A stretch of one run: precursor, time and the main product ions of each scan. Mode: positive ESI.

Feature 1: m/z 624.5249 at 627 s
• mz: 624.525, int: 36
• mz: 622.029, int: 999
• mz: 558.018, int: 36
• mz: 540.007, int: 92
• mz: 477.991, int: 23
• mz: 475.998, int: 18
• mz: 455.985, int: 25
• mz: 415.973, int: 15
• mz: 413.976, int: 27
• mz: 393.975, int: 19
• mz: 331.956, int: 15
• mz: 287.948, int: 22
• mz: 269.937, int: 21
• mz: 247.933, int: 21
• mz: 246.920, int: 25
• mz: 245.936, int: 28
• mz: 243.938, int: 15
• mz: 212.913, int: 14

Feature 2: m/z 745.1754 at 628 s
• mz: 745.184, int: 999
• mz: 743.529, int: 53
• mz: 742.706, int: 59
• mz: 727.030, int: 48
• mz: 726.167, int: 50
• mz: 687.426, int: 47
• mz: 641.957, int: 62
• mz: 487.848, int: 48
• mz: 467.308, int: 54
• mz: 380.254, int: 47
• mz: 371.176, int: 57
• mz: 277.122, int: 47
• mz: 225.158, int: 56
• mz: 157.103, int: 66
• mz: 117.091, int: 67
• mz: 101.095, int: 60
• mz: 99.081, int: 66
• mz: 86.099, int: 60

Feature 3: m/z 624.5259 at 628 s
• mz: 624.525, int: 65
• mz: 622.030, int: 999
• mz: 558.017, int: 29
• mz: 540.006, int: 63
• mz: 477.988, int: 31
• mz: 475.994, int: 29
• mz: 455.984, int: 16
• mz: 413.973, int: 23
• mz: 393.973, int: 27
• mz: 391.979, int: 15
• mz: 331.957, int: 24
• mz: 289.942, int: 25
• mz: 287.951, int: 13
• mz: 267.945, int: 17
• mz: 246.917, int: 19
• mz: 245.938, int: 13
• mz: 243.937, int: 18
• mz: 212.917, int: 16

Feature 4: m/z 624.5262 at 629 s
• mz: 624.526, int: 76
• mz: 622.462, int: 14
• mz: 622.029, int: 999
• mz: 558.013, int: 21
• mz: 540.005, int: 59
• mz: 477.990, int: 19
• mz: 475.994, int: 15
• mz: 415.977, int: 15
• mz: 393.974, int: 23
• mz: 349.963, int: 14
• mz: 331.952, int: 20
• mz: 309.955, int: 12
• mz: 290.928, int: 15
• mz: 289.943, int: 18
• mz: 287.948, int: 13
• mz: 247.934, int: 18
• mz: 245.939, int: 17
• mz: 243.943, int: 15

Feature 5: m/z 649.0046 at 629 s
• mz: 646.607, int: 631
• mz: 645.529, int: 999
• mz: 589.436, int: 552
• mz: 585.995, int: 578
• mz: 527.397, int: 552
• mz: 479.150, int: 631
• mz: 381.202, int: 762
• mz: 337.261, int: 526
• mz: 333.226, int: 868
• mz: 317.128, int: 631
• mz: 311.147, int: 762
• mz: 264.126, int: 684
• mz: 263.196, int: 526
• mz: 240.091, int: 552
• mz: 211.097, int: 657
• mz: 201.995, int: 815
• mz: 121.061, int: 578
• mz: 115.970, int: 552

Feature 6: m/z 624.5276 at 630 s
• mz: 624.525, int: 98
• mz: 622.029, int: 999
• mz: 558.008, int: 13
• mz: 540.003, int: 38
• mz: 477.998, int: 14
• mz: 475.992, int: 14
• mz: 455.988, int: 20
• mz: 413.969, int: 13
• mz: 393.972, int: 19
• mz: 331.955, int: 20
• mz: 329.964, int: 12
• mz: 311.948, int: 16
• mz: 289.949, int: 11
• mz: 287.950, int: 19
• mz: 246.921, int: 21
• mz: 245.938, int: 22
• mz: 243.941, int: 14
• mz: 212.915, int: 15

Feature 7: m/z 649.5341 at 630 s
• mz: 649.535, int: 999
• mz: 647.474, int: 158
• mz: 647.435, int: 128
• mz: 647.350, int: 145
• mz: 641.000, int: 115
• mz: 632.648, int: 149
• mz: 583.879, int: 120
• mz: 509.380, int: 98
• mz: 496.347, int: 120
• mz: 396.345, int: 102
• mz: 370.810, int: 115
• mz: 282.275, int: 98
• mz: 253.107, int: 102
• mz: 237.102, int: 141
• mz: 209.077, int: 107
• mz: 195.116, int: 154
• mz: 135.077, int: 111
• mz: 84.082, int: 102

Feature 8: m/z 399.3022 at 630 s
• mz: 397.296, int: 892
• mz: 397.246, int: 500
• mz: 387.008, int: 999
• mz: 379.317, int: 642
• mz: 378.021, int: 446
• mz: 377.023, int: 892
• mz: 375.989, int: 767
• mz: 367.994, int: 553
• mz: 290.175, int: 446
• mz: 289.023, int: 410
• mz: 222.971, int: 624
• mz: 197.095, int: 410
• mz: 137.050, int: 535
• mz: 132.985, int: 410
• mz: 120.053, int: 410
• mz: 117.960, int: 410
• mz: 115.962, int: 606
• mz: 82.942, int: 428
